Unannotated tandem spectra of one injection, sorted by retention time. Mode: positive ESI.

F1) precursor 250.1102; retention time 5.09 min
129.0609 41
133.0950 40
134.0393 362
135.0429 41
137.0536 50
149.9949 68
152.0494 80
157.0945 48
165.0181 179
167.0190 62
182.0452 999
183.0475 126
194.0470 96

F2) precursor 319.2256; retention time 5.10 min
105.0614 63
107.0792 68
121.0937 107
127.0243 89
131.0783 96
133.0953 999
134.0917 108
135.1126 71
145.0978 192
147.1091 95
155.0823 66
157.0933 85
161.0882 95
169.0941 72
171.1108 119
173.1278 121
185.1271 66
203.1383 63

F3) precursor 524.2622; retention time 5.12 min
110.0633 39
111.0360 46
137.0534 393
179.1010 46
184.0686 58
203.1762 54
231.1707 124
249.1819 168
277.1787 999
278.1823 207
320.2201 106
351.2154 513
352.2181 138
383.2434 45
431.1821 144
432.1833 39
474.2256 42
492.2301 67

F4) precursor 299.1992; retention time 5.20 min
91.0458 391
105.0617 476
117.0626 479
119.0777 433
129.0635 799
131.0789 594
133.0946 350
142.0717 294
143.0793 999
145.0954 465
155.0799 535
157.0960 799
169.0961 725
171.1122 678
183.1125 545
185.1281 360
197.1291 469
299.1992 558

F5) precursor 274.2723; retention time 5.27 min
88.0669 87
89.0697 8
91.0440 13
102.0834 51
106.0780 111
107.0812 13
117.0606 11
131.0791 11
212.2312 10
230.2432 43
256.2619 203
257.2635 43
274.2722 999

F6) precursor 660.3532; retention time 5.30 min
162.0166 104
165.1213 126
179.0437 231
231.0392 115
233.0566 99
308.0882 102
317.2458 254
318.2488 83
335.2571 999
336.2603 256
349.2187 88
367.2301 389
368.2324 101
410.2716 282
513.2988 537
514.3031 142
585.3186 110
660.3529 90

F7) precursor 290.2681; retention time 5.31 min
88.0664 209
118.0797 92
131.0794 42
242.2450 999
243.2486 140
272.2586 61
290.2676 374

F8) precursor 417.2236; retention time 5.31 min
86.0863 85
129.0935 66
136.0702 59
147.1117 64
184.0674 88
187.1021 55
217.0784 63
339.2008 61
399.2122 125
401.2269 80
415.2115 148
417.2218 999

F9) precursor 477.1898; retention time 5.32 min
114.0931 34
129.0959 135
135.0383 33
142.9327 999
144.9308 35
145.0977 41
184.0700 29
357.2417 175
358.2458 50
475.2705 66
477.1881 251

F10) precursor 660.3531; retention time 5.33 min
162.0178 101
179.0445 212
231.0400 117
233.0564 132
317.2465 255
335.2571 999
336.2620 203
349.2190 96
367.2295 342
368.2357 86
392.2620 81
410.2729 263
411.2755 77
495.2883 78
513.3000 398
514.3003 144
585.3182 102
660.3531 97

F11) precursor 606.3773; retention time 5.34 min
86.0863 24
104.0984 313
124.9926 26
184.0693 999
185.0746 47
258.1083 28
331.2639 49
570.3546 37
588.3662 430
589.3660 163
590.3684 21
606.3774 101

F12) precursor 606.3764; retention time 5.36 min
86.0871 48
104.0988 311
105.1014 34
124.9936 30
184.0692 999
185.0747 29
258.1092 36
331.2628 41
570.3600 21
588.3676 422
589.3717 127
590.3740 33
606.3762 99

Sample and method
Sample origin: Kyphosus hawaiiensis
Mass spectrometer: maXis
Preparation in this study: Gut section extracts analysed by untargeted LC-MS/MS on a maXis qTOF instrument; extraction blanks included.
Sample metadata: material: gut (foregut or midgut); treatment: wild diet; setting: wild-caught
Project: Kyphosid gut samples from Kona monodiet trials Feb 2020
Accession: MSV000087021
